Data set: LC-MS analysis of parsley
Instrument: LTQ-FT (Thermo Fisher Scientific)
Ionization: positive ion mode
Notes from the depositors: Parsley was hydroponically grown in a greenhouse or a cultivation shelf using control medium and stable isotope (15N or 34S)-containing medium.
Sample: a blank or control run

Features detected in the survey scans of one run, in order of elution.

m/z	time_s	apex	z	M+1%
249.2061	782	2.6e3	-	-
613.8923	782	2.1e3	-	-
552.5048	782	2.0e3	-	-
581.5836	782	1.9e3	-	-
690.6269	782	1.7e3	-	-
526.1948	782	1.6e3	-	-
650.0031	782	1.6e3	-	-
480.4402	782	1.3e3	-	-
581.5700	785	1.9e3	-	-
649.9876	785	1.7e3	-	-
613.8772	788	2.0e3	-	-
552.4874	788	1.8e3	-	-
690.6050	788	1.8e3	-	-
502.2651	788	1.1e3	-	-
1381.1622	788	1.1e3	-	-
409.2546	788	1.1e3	-	-
789.2598	788	1.0e3	-	-
441.9944	788	9.7e2	-	-
581.5614	795	1.9e3	-	-
526.1764	795	1.7e3	-	-
649.9786	795	1.5e3	-	-
283.2632	798	1.6e3	-	-
232.9802	801	2.9e3	-	-
227.9829	801	1.0e3	-	-
639.5044	807	1.2e3	-	-
297.0825	814	2.3e3	-	-
581.5515	814	1.7e3	-	-
690.5870	814	1.6e3	-	-
480.4139	814	1.2e3	-	-
409.2488	814	1.0e3	-	-
502.2580	814	1.0e3	-	-
1381.1325	817	9.9e2	-	-
199.9880	820	1.3e3	-	-
227.9829	824	2.2e3	-	-
304.8915	824	2.0e3	-	-
449.8140	824	1.7e3	-	-
274.0068	824	1.6e3	-	-
182.9852	827	1.8e3	-	-
378.9104	827	1.4e3	-	-
190.9876	827	1.2e3	-	-
172.9769	827	1.2e3	-	-
205.0033	830	2.4e3	-	-
318.9073	830	1.0e3	-	-
613.8461	833	1.9e3	-	-
581.5396	833	1.8e3	-	-
690.5742	833	1.6e3	-	-
649.9535	833	1.5e3	-	-
480.4043	833	1.2e3	-	-
535.4571	833	1.1e3	-	-
736.6215	833	1.1e3	-	-
441.9731	833	1.0e3	-	-
381.0129	833	9.7e2	-	-
198.1853	840	1.7e3	-	-
294.2639	840	1.1e3	-	-
522.2276	840	9.9e2	-	-
324.2170	843	1.3e3	-	-
552.4704	846	1.6e3	-	-
526.1619	846	1.4e3	-	-
797.6356	846	9.9e2	-	-
182.9848	849	1.2e3	-	-
198.1850	853	1.4e3	1	23
279.1591	853	1.3e3	-	-
789.2519	856	1.0e3	-	-
283.1752	856	9.9e2	-	-
552.4762	859	1.7e3	-	-
502.2483	859	1.0e3	-	-
581.5545	862	1.9e3	-	-
690.5906	862	1.7e3	-	-
649.9737	862	1.6e3	-	-
502.2556	862	1.1e3	-	-
1381.1343	862	1.1e3	-	-
441.9866	862	1.0e3	-	-
613.8652	866	2.1e3	-	-
480.4197	866	1.3e3	-	-
273.0765	872	1.3e3	-	-
526.1847	875	1.3e3	-	-
1381.1872	875	1.0e3	-	-
613.8877	878	1.9e3	-	-
581.5794	878	1.8e3	-	-
526.1923	878	1.7e3	-	-
649.9972	878	1.5e3	-	-
480.4377	878	1.2e3	-	-
502.2753	878	1.0e3	-	-
381.0387	878	9.8e2	-	-
442.0035	878	9.7e2	-	-
249.2061	882	3.2e3	-	-
552.5089	882	1.4e3	-	-
304.2483	882	1.4e3	-	-
259.0609	882	1.1e3	-	-
279.1592	891	1.2e3	-	-
613.8736	895	2.2e3	-	-
581.5650	895	1.9e3	-	-
690.6036	895	1.7e3	-	-
736.6398	895	1.6e3	-	-
480.4229	895	1.5e3	-	-
287.2218	895	1.4e3	-	-
1381.1541	895	1.2e3	-	-
552.4808	898	1.9e3	-	-
526.1730	898	1.7e3	-	-
502.2582	898	1.2e3	-	-
